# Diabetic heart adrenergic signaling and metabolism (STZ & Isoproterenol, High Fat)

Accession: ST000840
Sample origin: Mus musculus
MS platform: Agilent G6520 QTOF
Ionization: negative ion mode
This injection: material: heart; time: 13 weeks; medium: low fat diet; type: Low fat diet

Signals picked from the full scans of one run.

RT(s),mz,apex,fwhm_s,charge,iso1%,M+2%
1627,199.158,1.2e3,9,-,-,-
1627,116.953,1.2e3,36,-,-,-
1627,998.454,1.0e3,13,-,-,-
1628,530.946,9.2e2,11,-,-,-
1629,176.035,1.1e3,66,-,-,-
1629,938.964,9.8e2,52,-,-,-
1630,213.174,8.0e2,15,-,-,-
1631,565.038,8.6e2,24,-,-,-
1632,259.909,1.0e3,19,-,-,-
1632,241.202,1.0e3,11,-,-,-
1632,1123.262,9.8e2,11,-,-,-
1633,523.086,9.6e2,15,-,-,-
1634,309.158,1.6e3,9,-,-,-
1634,297.138,1.1e3,12,-,-,-
1634,325.167,1.0e3,10,-,-,-
1634,353.187,9.6e2,7,-,-,-
1635,253.204,1.3e3,13,-,-,-
1635,174.945,1.0e3,43,-,-,-
1635,353.181,8.2e2,13,-,-,-
1636,227.189,4.3e3,10,-,-,-
1636,639.319,3.2e3,12,1,35,-
1636,524.264,9.0e2,15,-,-,-
1637,259.907,1.0e3,63,-,-,-
1638,311.153,3.8e3,10,-,-,-
1638,327.216,1.7e3,18,1,28,-
1639,241.204,2.9e3,11,-,-,-
1639,478.178,9.6e2,10,-,-,-
1640,359.101,2.4e3,14,1,39,27
1640,467.107,2.1e3,15,1,25,-
1640,303.217,2.0e3,19,-,-,-
1641,517.121,1.0e3,10,-,-,-
1641,330.959,9.1e2,30,-,-,-
1641,349.187,9.0e2,15,-,-,-
1642,524.258,1.3e3,16,-,-,-
1642,329.238,1.0e3,17,-,-,-
1643,337.189,1.4e3,10,-,-,-
1643,305.233,8.8e2,12,-,-,-
1644,409.218,2.7e3,17,1,33,-
1644,466.137,2.1e3,6,-,-,-
1644,485.065,1.5e3,15,-,-,-
1644,307.179,1.5e3,11,-,-,-
1644,407.251,1.2e3,11,-,-,-
1644,463.098,1.0e3,13,-,-,-
1644,446.110,8.8e2,15,-,-,-
1644,489.262,8.2e2,21,1,40,-
1645,427.120,1.8e3,17,1,34,-
1645,487.062,1.6e3,16,1,38,-
1646,543.077,4.2e3,16,1,46,37
1646,579.055,2.6e3,16,1,49,76
1646,593.106,1.7e3,19,1,49,55
1646,599.294,1.7e3,15,-,-,-
1646,339.185,1.6e3,10,1,31,-
1646,569.075,1.2e3,12,1,42,-
1646,311.099,1.2e3,7,-,-,-
1647,524.267,1.3e3,8,-,-,-
1648,556.304,1.3e3,12,1,40,43
1648,351.203,1.0e3,12,-,-,-
1648,539.119,9.0e2,16,1,42,-
1648,938.972,8.2e2,21,-,-,-
1649,435.242,1.0e3,12,-,-,-
1650,596.298,1.8e3,15,-,-,-
1650,211.069,1.1e3,16,-,-,-
1651,828.960,1.6e3,278,-,-,-
1651,321.193,1.6e3,10,-,-,-
1652,699.290,1.5e3,10,-,-,-
1652,995.977,8.0e2,109,-,-,-
1653,465.106,2.2e3,31,-,-,-
1653,336.883,2.1e3,35,-,-,-
1653,269.234,1.6e3,14,-,-,-
1653,257.911,1.4e3,66,-,-,-
1653,395.232,1.2e3,11,-,-,-
1653,624.311,1.1e3,9,-,-,-
1654,194.897,3.0e3,61,-,-,-
1654,910.518,1.4e3,44,-,-,-
1654,430.955,1.3e3,81,-,-,-
1655,466.103,1.1e3,26,-,-,-
1656,653.071,1.1e3,14,1,54,76
1656,430.958,9.9e2,8,-,-,-
1657,834.511,1.1e3,13,-,-,-
1657,865.543,9.0e2,17,1,53,-
1657,289.042,8.4e2,19,-,-,-
1658,325.019,1.2e3,14,-,-,-
1658,176.886,1.0e3,38,-,-,-
1658,821.528,8.4e2,18,-,-,-
1659,330.903,9.3e2,5,-,-,-
1659,559.454,8.1e2,12,-,-,-
1660,603.937,1.4e3,179,-,-,-
1660,407.255,8.3e2,33,-,-,-
1661,909.514,2.8e3,50,-,-,-
1661,461.236,2.5e3,38,-,-,-
1664,369.214,1.2e3,16,-,-,-
1664,247.029,8.5e2,17,-,-,-
1665,482.238,9.2e2,29,-,-,-
1665,288.894,8.8e2,20,-,-,-
1666,779.456,8.1e2,30,-,-,-
1667,393.225,1.9e3,18,-,-,-
1667,134.884,1.1e3,10,-,-,-
1667,272.870,1.0e3,23,-,-,-
1667,197.796,9.9e2,49,-,-,-
1667,195.799,8.6e2,33,-,-,-
1668,479.155,3.8e3,19,1,40,26
1668,938.964,9.3e2,68,-,-,-
1669,924.475,3.2e3,32,1,37,16
1669,714.160,2.7e3,21,-,-,-
1669,584.329,1.0e3,17,-,-,-
1669,482.231,8.5e2,13,2,58,-
1669,1121.980,8.0e2,72,-,-,-
1671,461.731,1.1e3,35,-,-,-
1672,715.158,3.0e3,22,1,47,27
1672,959.939,1.3e3,221,-,-,-
1672,784.465,8.4e2,46,-,-,-
1672,447.251,8.0e2,25,-,-,-
1674,325.016,1.0e3,43,-,-,-
1674,433.273,9.8e2,14,-,-,-
1674,559.449,9.0e2,37,1,51,-
1674,234.912,8.1e2,24,-,-,-
1675,821.538,9.1e2,10,-,-,-
1676,773.487,1.2e3,31,-,-,-
1676,380.958,9.7e2,35,-,-,-
1677,480.287,1.2e3,39,-,-,-
1677,761.496,9.2e2,48,-,-,-
1677,293.164,8.3e2,27,-,-,-
1679,765.493,1.4e3,39,-,-,-
1679,247.031,1.0e3,17,-,-,-
1679,330.902,8.6e2,23,-,-,-
1680,138.932,8.6e2,24,-,-,-
1681,227.188,1.0e3,27,-,-,-
1682,773.124,2.6e3,33,-,-,-
1682,577.111,1.3e3,25,1,60,78
1682,541.142,8.3e2,24,-,-,-
1683,380.955,8.7e2,11,-,-,-
1684,775.123,1.7e3,36,1,60,-
1684,773.495,1.1e3,8,-,-,-
1684,575.092,1.1e3,21,1,43,-
1685,967.512,1.6e3,93,1,57,-
1686,329.268,9.7e2,25,-,-,-
1686,1067.462,8.2e2,70,-,-,-
1687,912.533,4.3e3,83,-,-,-
1687,539.122,1.0e3,14,-,-,-
1687,433.275,1.0e3,21,-,-,-
1688,539.116,9.7e2,11,-,-,-
1688,846.481,9.6e2,14,-,-,-
1688,991.916,9.0e2,122,-,-,-
1688,989.490,8.9e2,34,-,-,-
1688,282.238,8.1e2,80,-,-,-
1689,430.950,8.6e2,12,-,-,-
1689,590.149,8.4e2,24,-,-,-
1690,774.125,1.5e3,30,-,-,-
1690,792.533,9.5e2,13,-,-,-
1691,391.270,2.6e3,82,1,30,-
1691,913.536,1.6e3,76,1,30,-
1691,461.246,8.6e2,9,-,-,-
1692,623.324,3.4e3,27,1,35,18
1692,332.255,1.3e3,62,-,-,-
1692,649.336,9.0e2,16,-,-,-
1692,247.031,8.6e2,30,-,-,-
1693,367.226,2.0e3,65,-,-,-
1693,176.035,1.5e3,111,-,-,-
1693,194.896,1.4e3,4,-,-,-
1693,591.143,9.8e2,19,1,56,-
1693,465.277,8.3e2,15,-,-,-
1693,1159.960,8.1e2,7,-,-,-
1694,589.146,1.6e3,22,-,-,-
1694,945.470,1.3e3,86,1,55,-
1694,248.959,1.1e3,24,-,-,-
1694,965.476,1.0e3,112,1,69,-
1695,907.498,2.9e3,94,1,55,-
1695,809.488,1.1e3,57,-,-,-
1696,553.172,1.1e3,17,1,54,-
1698,943.474,2.1e3,101,1,60,-
1699,262.992,1.0e3,58,-,-,-
1700,329.273,1.4e3,20,-,-,-
1700,640.184,1.2e3,24,-,-,-
1701,602.210,1.7e3,21,-,-,-
1701,194.899,1.3e3,5,-,-,-
1701,463.124,8.8e2,19,-,-,-
1702,989.486,8.1e2,57,1,71,-
1703,445.211,8.8e2,28,1,41,-
1706,621.283,9.7e2,40,-,-,-
1707,482.234,1.1e3,58,-,-,-
1707,809.487,9.1e2,9,-,-,-
1707,784.465,8.5e2,27,-,-,-
1712,926.490,8.3e2,35,-,-,-
1712,789.960,8.1e2,48,-,-,-
1714,863.524,2.4e3,41,-,-,-
1715,1187.700,9.1e2,39,-,-,-
1715,392.271,8.9e2,29,-,-,-
1717,696.150,2.4e3,53,-,-,-
1717,248.961,9.8e2,28,-,-,-
1720,958.200,8.0e2,14,-,-,-
1722,695.148,4.3e3,45,-,-,-
1722,697.147,2.5e3,48,-,-,-
1722,925.485,1.8e3,38,-,-,-
1722,821.532,1.3e3,51,-,-,-
1723,860.510,8.9e2,78,-,-,-
1723,809.494,8.4e2,23,-,-,-
1725,462.239,9.6e2,21,-,-,-
1726,659.172,3.8e3,29,1,54,31
1726,698.148,1.2e3,41,1,66,-
1727,923.473,2.9e3,29,1,61,-
1727,938.965,1.1e3,252,-,-,-
1728,1185.694,3.0e3,141,-,-,-
1728,461.234,1.9e3,26,-,-,-
1729,257.911,1.1e3,78,-,-,-
1729,710.201,9.3e2,36,-,-,-
1731,1186.697,2.2e3,139,1,44,-
1731,791.524,1.3e3,7,-,-,-
1734,673.225,1.9e3,22,1,44,-
1734,810.480,9.6e2,8,-,-,-
1736,709.201,1.8e3,28,-,-,-
1736,211.068,1.3e3,108,-,-,-
1736,838.510,1.1e3,45,-,-,-
1737,857.483,2.0e3,88,1,40,-
1737,833.555,9.4e2,9,-,-,-
1737,711.199,9.4e2,44,-,-,-
1738,461.239,1.1e3,12,-,-,-
1738,330.275,8.1e2,71,-,-,-
1740,853.244,8.9e2,35,-,-,-
1740,726.519,8.4e2,18,-,-,-
1741,465.105,1.7e3,20,-,-,-
1741,265.136,8.2e2,13,-,-,-
1742,482.233,8.4e2,30,-,-,-
1745,265.135,8.7e2,39,-,-,-
1746,592.340,2.3e3,124,1,41,-
1746,280.225,8.4e2,20,-,-,-
1747,726.524,8.4e2,6,-,-,-
1749,856.480,3.8e3,76,-,-,-
1751,257.914,9.8e2,12,-,-,-
1751,845.535,9.0e2,59,-,-,-
1751,616.338,8.6e2,64,-,-,-
1752,747.475,3.2e3,52,-,-,-
1754,846.495,1.2e3,38,-,-,-
1754,872.510,1.0e3,8,-,-,-
1755,198.943,1.6e3,87,-,-,-
1756,592.842,1.8e3,115,-,-,-
1757,422.214,8.3e2,35,-,-,-
1758,749.483,1.0e3,47,-,-,-
1758,259.908,8.8e2,29,-,-,-
1758,636.186,8.5e2,69,-,-,-
1758,897.561,8.3e2,24,-,-,-
1759,442.115,8.6e2,16,-,-,-
1761,406.141,1.8e3,62,1,38,-
1761,866.543,8.5e2,9,-,-,-
1762,465.106,1.3e3,40,-,-,-
1763,329.272,2.6e3,75,-,-,-
1763,327.217,1.3e3,121,-,-,-
1763,838.516,1.1e3,26,-,-,-
1764,833.549,1.3e3,170,-,-,-
1764,336.884,8.6e2,30,-,-,-
1765,285.085,1.1e3,63,-,-,-
1765,784.463,9.3e2,93,-,-,-
1765,822.539,9.0e2,14,-,-,-
1767,644.478,1.3e3,92,1,51,-
1769,232.911,1.5e3,14,-,-,-
1769,248.960,1.3e3,56,-,-,-
1770,793.539,8.0e2,16,-,-,-
1772,211.066,1.1e3,10,-,-,-
1773,275.094,9.2e2,44,-,-,-
1774,846.503,1.4e3,27,-,-,-
1774,289.044,1.1e3,119,-,-,-
1776,256.224,1.0e3,40,-,-,-
1776,872.532,9.5e2,12,-,-,-
1776,208.059,8.3e2,45,-,-,-
1777,389.292,1.4e3,74,-,-,-
1778,832.548,2.0e3,204,-,-,-
1779,407.139,8.2e2,21,-,-,-
1783,795.280,2.4e3,38,-,-,-
1783,247.033,9.1e2,28,-,-,-
1784,380.958,8.9e2,20,-,-,-
1784,1121.982,8.4e2,115,-,-,-
1785,830.257,3.5e3,60,-,-,-
1785,766.516,8.5e2,29,-,-,-
1786,831.255,3.6e3,49,1,53,33
1786,211.069,1.2e3,13,-,-,-
1786,280.222,1.0e3,189,-,-,-
1786,282.237,8.3e2,49,-,-,-
1787,726.522,9.5e2,39,-,-,-
1787,796.283,9.2e2,28,-,-,-
1788,289.047,9.3e2,10,-,-,-
1789,794.282,3.9e3,48,-,-,-
1789,732.487,8.0e2,31,-,-,-
1792,847.545,9.2e2,13,-,-,-
1792,897.568,8.7e2,12,-,-,-
1792,407.138,8.2e2,10,-,-,-
1794,847.517,8.6e2,11,-,-,-
1795,791.534,1.9e3,63,-,-,-
1795,673.457,1.7e3,34,-,-,-
1795,838.513,9.2e2,12,-,-,-
1796,848.507,9.0e2,12,1,46,-
1797,700.487,1.4e3,7,-,-,-
1798,726.514,1.1e3,29,-,-,-
1798,257.914,9.2e2,21,-,-,-
1799,777.511,1.2e3,14,-,-,-
1801,289.042,9.8e2,19,-,-,-
1801,732.480,9.5e2,8,-,-,-
1801,670.511,8.6e2,19,1,44,-
1802,674.462,8.8e2,34,-,-,-
1803,791.527,1.8e3,22,-,-,-
1803,592.543,8.7e2,16,-,-,-
1804,779.461,1.4e3,97,-,-,-
1806,479.156,8.3e2,16,-,-,-
1808,848.515,1.2e3,17,-,-,-
1808,732.491,9.8e2,7,-,-,-
1808,233.031,8.7e2,9,-,-,-
1809,465.113,1.2e3,15,-,-,-
1810,866.547,1.0e3,56,-,-,-
1813,872.545,1.6e3,16,-,-,-
1813,198.943,1.4e3,51,-,-,-
1813,779.463,1.3e3,51,1,57,-
1813,120.031,8.9e2,60,-,-,-
1814,893.577,3.8e3,196,-,-,-
1815,146.019,1.1e3,103,-,-,-
1816,257.910,1.2e3,49,-,-,-
1817,777.516,1.5e3,78,-,-,-
1818,791.519,1.8e3,44,-,-,-
1818,232.911,1.2e3,54,-,-,-
1818,840.546,9.7e2,14,-,-,-
1821,233.031,8.3e2,28,-,-,-
1822,442.116,1.3e3,107,-,-,-
1823,847.538,1.3e3,9,-,-,-
1823,793.542,1.1e3,30,-,-,-
1824,817.560,8.2e2,39,-,-,-
1827,465.106,1.5e3,59,-,-,-
1828,592.339,1.6e3,69,-,-,-
1829,825.572,2.0e3,72,1,70,-
1830,814.505,1.4e3,116,-,-,-
1830,995.976,1.3e3,169,-,-,-
1831,259.908,8.9e2,41,-,-,-
1832,778.513,9.6e2,71,-,-,-
1832,519.088,8.5e2,40,1,35,58
1833,866.541,1.0e3,62,1,38,-
1833,637.177,8.2e2,7,-,-,-
1834,208.059,8.5e2,23,-,-,-
1836,289.043,1.2e3,42,-,-,-
1836,479.156,8.1e2,19,-,-,-
1840,285.087,1.0e3,11,-,-,-
1840,227.189,9.7e2,178,-,-,-
1841,656.547,8.5e2,47,-,-,-
1841,275.094,8.0e2,27,-,-,-
1842,726.517,1.1e3,34,-,-,-
1844,465.112,1.0e3,10,-,-,-
1847,732.491,1.5e3,8,-,-,-
1848,732.483,2.1e3,50,-,-,-
1850,848.525,1.7e3,34,-,-,-
1850,745.494,8.3e2,12,-,-,-
1851,733.488,9.5e2,38,-,-,-
1851,873.552,8.8e2,25,-,-,-
1852,701.483,1.0e3,41,-,-,-
1852,809.550,1.0e3,39,-,-,-
1855,289.044,1.1e3,34,-,-,-
1858,848.522,2.0e3,7,-,-,-
1861,732.492,1.6e3,7,-,-,-
1861,695.437,1.5e3,159,-,-,-
1861,592.544,1.3e3,58,1,58,-
1861,809.559,1.2e3,12,-,-,-
1861,755.466,9.8e2,9,-,-,-
1861,282.236,8.3e2,14,-,-,-
1862,755.455,1.2e3,11,-,-,-
1862,804.444,1.1e3,31,-,-,-
1862,275.092,9.6e2,38,-,-,-
1864,674.459,1.6e3,159,1,39,-
1864,198.945,9.0e2,6,-,-,-
1864,873.543,8.1e2,6,-,-,-
1865,732.482,1.9e3,25,-,-,-
1865,726.509,1.1e3,52,-,-,-
1866,656.545,8.9e2,80,-,-,-
1867,801.530,8.2e2,38,-,-,-
1871,768.500,2.7e3,137,-,-,-
1871,733.490,9.6e2,21,-,-,-
1872,233.030,8.0e2,19,-,-,-
1873,770.504,1.3e3,64,-,-,-
1873,854.534,9.0e2,54,-,-,-
1873,603.940,8.9e2,6,-,-,-
1874,745.486,1.4e3,26,-,-,-
1875,784.539,8.1e2,11,-,-,-
1877,256.222,1.3e3,102,-,-,-
1878,232.987,1.0e3,7,-,-,-
1879,247.034,1.2e3,109,-,-,-
1880,804.456,1.2e3,14,-,-,-
1880,849.521,1.1e3,109,-,-,-
1881,792.543,2.9e3,183,-,-,-
1881,733.482,1.1e3,26,-,-,-
1883,848.527,1.9e3,43,-,-,-
1883,728.500,1.5e3,176,-,-,-
1884,673.455,3.2e3,183,-,-,-
1884,777.510,8.5e2,9,-,-,-
1884,442.116,8.4e2,22,-,-,-
1886,603.935,1.0e3,102,-,-,-
1886,830.460,9.3e2,9,1,77,-
1887,465.108,1.2e3,56,1,49,-
1888,793.545,1.5e3,160,-,-,-
1890,797.518,2.3e3,161,-,-,-
1891,759.541,2.1e3,151,-,-,-
1891,701.482,1.4e3,63,-,-,-
1891,227.189,1.1e3,85,-,-,-
1891,958.202,8.4e2,8,-,-,-
1891,727.507,8.2e2,49,-,-,-
1892,838.523,1.4e3,148,-,-,-
1892,873.555,9.5e2,42,-,-,-
1894,769.500,1.5e3,156,-,-,-
